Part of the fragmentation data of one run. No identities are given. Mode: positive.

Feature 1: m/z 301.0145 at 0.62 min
# small, ≤ 8 %
170.0702 169.0630 206.0286 224.0597 158.0699 118.0584 187.1432 109.0723
# medium, 8–33 %
108.0684 204.0326 223.0542 107.0613 219.0443 187.0923 222.0597
# large, > 33 %
186.0897 221.0584 185.0814

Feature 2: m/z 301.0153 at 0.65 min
# small, ≤ 8 %
169.0625 170.0718 206.0309 159.0792 224.0614 205.0316 146.0694 143.0594
# medium, 8–33 %
108.0687 204.0319 187.0922 219.0425 223.0550 107.0614 222.0617
# large, > 33 %
186.0899 185.0824 221.0585

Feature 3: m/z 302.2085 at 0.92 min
# small, ≤ 8 %
170.0684 184.0749 144.0795 114.0924 129.1057
# medium, 8–33 %
108.0693 223.0565 159.1137 169.0647 187.0951 204.0310 107.0607 219.0415 206.0289 222.0616
# large, > 33 %
186.0898 221.0584 185.0826

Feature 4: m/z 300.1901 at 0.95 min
# small, ≤ 8 %
170.0726 220.0491 219.0431 109.0671 185.1657 107.9833 137.0685 229.1571
# medium, 8–33 %
204.0314 108.0688 107.0630 223.0593 187.0939 169.0625 222.0608
# large, > 33 %
186.0894 185.0812 221.0581

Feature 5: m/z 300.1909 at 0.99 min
# small, ≤ 8 %
158.0773 180.0294
# medium, 8–33 %
108.0685 204.0313 107.0622 206.0281 187.1034 136.0603 205.0342 223.0550 219.0435 169.0632 164.0706 159.0806 173.1335
# large, > 33 %
221.0580 186.0895 185.0825

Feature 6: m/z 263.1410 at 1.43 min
# medium, 8–33 %
170.0571 132.0819 103.0548 159.0946 153.0629 97.9694 261.1047 138.1022 179.0068 227.0693 219.0717 217.1313 130.0726 179.8733 143.0692 151.0824 154.0704
# large, > 33 %
120.0814

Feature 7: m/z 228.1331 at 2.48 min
# small, ≤ 8 %
212.0392 118.0665 128.0518 144.0809 188.0702 91.0564 141.9645 170.0940 142.0663
# medium, 8–33 %
168.0810 130.0645 154.0671 157.0903 117.0566 156.0819 146.0604
# large, > 33 %
158.0967 143.0733

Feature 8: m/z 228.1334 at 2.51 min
# medium, 8–33 %
154.0657 156.0827 167.0732 157.0877 146.0601 144.0813 141.0662 214.0895 118.0663 116.0629 129.0667 115.0537 163.9451 166.9210
# large, > 33 %
158.0966 143.0730 168.0782 130.0645

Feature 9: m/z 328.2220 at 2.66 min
# medium, 8–33 %
136.0756 124.0768 116.0729 103.0544 253.1007 239.1317 165.0522 229.1500 219.9464 298.8694 183.1491 240.0640 282.0579 215.1034 207.1153 89.0926
# large, > 33 %
120.0815 215.1353

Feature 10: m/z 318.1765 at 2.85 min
# medium, 8–33 %
269.1233 159.1112 224.1100 103.0523 300.1279 136.0752 251.1137 112.0869 316.1139 232.0866 225.8934 143.1176 257.1250 88.0468 155.1082
# large, > 33 %
120.0808 195.0891 119.0472

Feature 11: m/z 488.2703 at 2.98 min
# medium, 8–33 %
189.1216 300.1550 248.0249 203.1020 318.1653 225.0731 254.1381 261.1435 258.1093 110.0754 146.0602 215.1362 240.0989 102.0516
# large, > 33 %
143.1151 171.1111 357.1701 187.0727

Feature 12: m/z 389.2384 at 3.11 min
# medium, 8–33 %
136.0796 132.0997 226.1176 174.1275 279.1266 110.0718 387.1530 115.0881 189.1245 197.1300 240.1008 263.1356 195.1441 156.0778 129.1011 220.1998 261.1463
# large, > 33 %
173.1287

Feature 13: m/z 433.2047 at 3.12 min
# medium, 8–33 %
173.1297 309.1336 129.1026 212.1013 120.0789 170.0626 341.1571 144.0776 143.1204 296.0935 221.1017 263.1469 310.0891 335.1552 159.0760 229.1196 187.1048
# large, > 33 %
433.2028

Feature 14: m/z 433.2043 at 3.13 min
# small, ≤ 8 %
187.1065 273.0296 288.2000 46.0221
# medium, 8–33 %
159.0765 173.1272 155.0784 300.1548 201.1215 215.1374 229.1161 129.1063 199.1799 203.1415 160.0775 120.0812 339.9650
# large, > 33 %
433.2042

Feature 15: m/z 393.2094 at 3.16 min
# small, ≤ 8 %
178.0873 129.1023 347.1872 121.0816 201.0217 171.0601 170.0587 309.1827 166.0836 182.1280 237.1160 280.1374 348.1909
# medium, 8–33 %
136.0781 279.1286 120.0811 309.1570
# large, > 33 %
393.2064

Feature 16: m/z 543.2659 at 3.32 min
# medium, 8–33 %
336.2024 306.1191 229.1477 337.2139 476.2108 472.1896 357.0579 159.0918 185.1252 411.2247 136.0736 482.1948 209.1375
# large, > 33 %
279.1332 110.0731 280.1355 439.1533 195.0874

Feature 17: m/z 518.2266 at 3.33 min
# medium, 8–33 %
111.0545 272.0678 181.0607 136.0753 245.0473 501.1995 201.1209 217.1177 185.1681 227.0470 167.0806 273.1322 459.1644
# large, > 33 %
309.1422 229.1527 290.0775 176.0366 230.1554

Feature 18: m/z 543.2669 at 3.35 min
# small, ≤ 8 %
322.1505 136.0773 341.1541 201.1281 237.1375 281.1365
# medium, 8–33 %
110.0713 336.2022 280.1359 439.1577 195.0853 510.1949 182.0804 324.1330 476.2136 393.2256 440.1624
# large, > 33 %
279.1332

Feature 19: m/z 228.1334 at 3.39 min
# small, ≤ 8 %
128.0505 180.0709 181.1086 73.9238 183.1030 99.0248 141.0511 166.1691 117.0003 143.0750 183.0724
# medium, 8–33 %
182.0782 200.0881 155.0643 209.0757
# large, > 33 %
181.0762 199.0862 154.0646

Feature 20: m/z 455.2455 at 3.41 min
# medium, 8–33 %
155.0715 136.0751 341.2048 131.0013 211.1126 159.0907 208.0929 175.1292 230.1543 120.0802 185.0933 453.1995 187.0767 342.1376 387.1061 311.1834 231.1269
# large, > 33 %
229.1537

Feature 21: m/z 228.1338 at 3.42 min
# small, ≤ 8 %
209.0713 153.0559 200.0865 120.0812 149.0976 127.0748 161.0691 180.0702 181.1891 145.0645 141.9572 138.0251 158.0607
# medium, 8–33 %
182.0800 155.0659
# large, > 33 %
181.0759 199.0864 154.0650

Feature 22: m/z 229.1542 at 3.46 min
# medium, 8–33 %
182.0830 154.0899 181.0388 168.0757 200.0900 143.0700 189.0610 133.9685 214.1217 210.0373 167.1054 183.0860 184.0888 128.0489
# large, > 33 %
181.0752 199.0855 154.0642 155.0612

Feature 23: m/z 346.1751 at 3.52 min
# medium, 8–33 %
165.0881 199.1801 210.0933 134.0581 130.0639 233.1483 144.0769 129.1049 142.1237 174.0533 200.0725 136.0765 270.1156 132.0993 197.1201
# large, > 33 %
211.0944 346.1746 187.1433

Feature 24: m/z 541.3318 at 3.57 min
# medium, 8–33 %
339.2043 101.0715 313.1850 215.1350 230.1563 136.0731 156.0103 357.2026 270.1378 158.1324 102.0779 216.1388 270.1049 110.0703 173.1284
# large, > 33 %
229.1532 157.1334 185.1257

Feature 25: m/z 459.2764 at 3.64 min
# medium, 8–33 %
136.0766 201.1233 177.1111 169.1339 231.1715 229.1147 228.1304 129.1004 113.0728 226.1161 230.0814 199.0739 151.0596 197.1311 284.1467
# large, > 33 %
215.1384 133.0849 229.1530

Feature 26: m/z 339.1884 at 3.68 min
# small, ≤ 8 %
163.0855 194.1169 165.0540 182.0791 126.0917 151.0744 182.0996 198.0838 134.0624 297.1110 120.0821 122.0593
# medium, 8–33 %
197.0793 136.0737 164.0674 181.0950 229.1491
# large, > 33 %
196.0952

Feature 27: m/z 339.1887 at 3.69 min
# small, ≤ 8 %
229.1562 137.0594 137.0778 120.0805 198.0811 164.0956 265.0931 154.0878 170.0735
# medium, 8–33 %
197.0792 126.0912 181.0948 136.0762 164.0709 151.0748 182.0793 163.0856
# large, > 33 %
196.0965

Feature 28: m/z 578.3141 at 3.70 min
# small, ≤ 8 %
173.1259 120.0797 156.0143 182.0804 185.1234 207.1112 378.2020 170.1323 128.1047 303.1335 323.1430 370.2501 244.1296
# medium, 8–33 %
280.1347 183.1101 201.1222 282.1809
# large, > 33 %
279.1319

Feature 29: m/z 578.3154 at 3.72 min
# small, ≤ 8 %
246.1886 184.1126 213.0901 129.1046 237.1504 173.1295 315.1563 211.1099 285.0297 217.1541 167.9593 245.0939
# medium, 8–33 %
183.1119 280.1362 201.1231 282.1787 228.1313
# large, > 33 %
279.1320

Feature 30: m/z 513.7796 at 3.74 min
# medium, 8–33 %
441.1656 215.1371 188.1085 187.1388 459.2052 157.1329 193.0945 129.1012 136.0747 171.0789 197.1255 158.0854 173.0882 131.0884 185.1263 217.1184
# large, > 33 %
187.1072 458.1954

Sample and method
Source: Homo sapiens
Instrument: maXis
Study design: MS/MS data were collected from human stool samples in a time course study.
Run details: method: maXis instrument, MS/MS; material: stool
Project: Human Stool Study from Human Stool
